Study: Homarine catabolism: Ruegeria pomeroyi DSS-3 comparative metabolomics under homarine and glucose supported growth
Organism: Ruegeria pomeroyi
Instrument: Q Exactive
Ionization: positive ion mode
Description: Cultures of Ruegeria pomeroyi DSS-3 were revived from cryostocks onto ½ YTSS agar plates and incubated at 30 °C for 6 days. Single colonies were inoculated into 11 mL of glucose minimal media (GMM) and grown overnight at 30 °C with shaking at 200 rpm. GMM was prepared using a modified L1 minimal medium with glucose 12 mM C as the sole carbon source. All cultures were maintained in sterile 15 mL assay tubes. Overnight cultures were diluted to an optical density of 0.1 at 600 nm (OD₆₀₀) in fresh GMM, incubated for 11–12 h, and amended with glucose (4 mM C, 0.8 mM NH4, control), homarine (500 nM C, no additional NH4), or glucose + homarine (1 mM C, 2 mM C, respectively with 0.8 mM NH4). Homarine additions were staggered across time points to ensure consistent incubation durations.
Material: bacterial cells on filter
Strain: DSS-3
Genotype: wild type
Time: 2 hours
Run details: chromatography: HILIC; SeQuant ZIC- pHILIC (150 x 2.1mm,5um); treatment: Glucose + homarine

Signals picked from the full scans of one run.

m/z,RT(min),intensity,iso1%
204.1244,7.12,2.8e5,-
75.0560,7.12,2.6e5,-
172.1082,7.12,2.6e5,-
232.1195,7.12,2.5e5,-
233.1146,7.12,2.3e5,-
132.1021,7.15,1.6e6,8
118.0655,7.15,3.6e5,-
197.1224,7.26,8.4e5,-
84.1266,7.29,2.8e5,-
107.0721,7.31,2.6e5,-
85.1328,7.32,3.8e7,2
153.0772,7.32,4.7e6,6
66.1161,7.32,2.0e6,2
169.2572,7.32,1.2e6,6
68.1302,7.32,8.5e5,-
164.0568,7.34,2.0e6,-
136.0507,7.34,1.1e6,7
87.0940,7.34,3.1e5,-
118.0520,7.37,4.0e5,-
186.0388,7.38,1.0e6,-
87.0941,7.38,4.6e5,-
118.0654,7.38,3.9e5,-
117.0487,7.43,2.1e7,2
233.0896,7.43,1.7e6,5
112.0509,7.43,8.5e5,5
116.0517,7.43,5.5e5,-
86.0970,7.46,3.9e5,10
139.0304,7.46,3.0e5,-
133.0991,7.48,1.7e6,7
87.0941,7.49,5.7e5,7
144.9822,7.52,7.4e5,-
86.0971,7.52,3.5e5,-
141.1135,7.57,2.8e5,-
171.1129,7.62,1.6e6,-
190.1075,7.62,1.2e6,-
180.0083,7.62,1.2e6,-
146.9804,7.62,3.5e5,-
181.0115,7.63,6.1e7,3
118.0655,7.66,4.0e5,-
139.0503,7.71,2.9e5,-
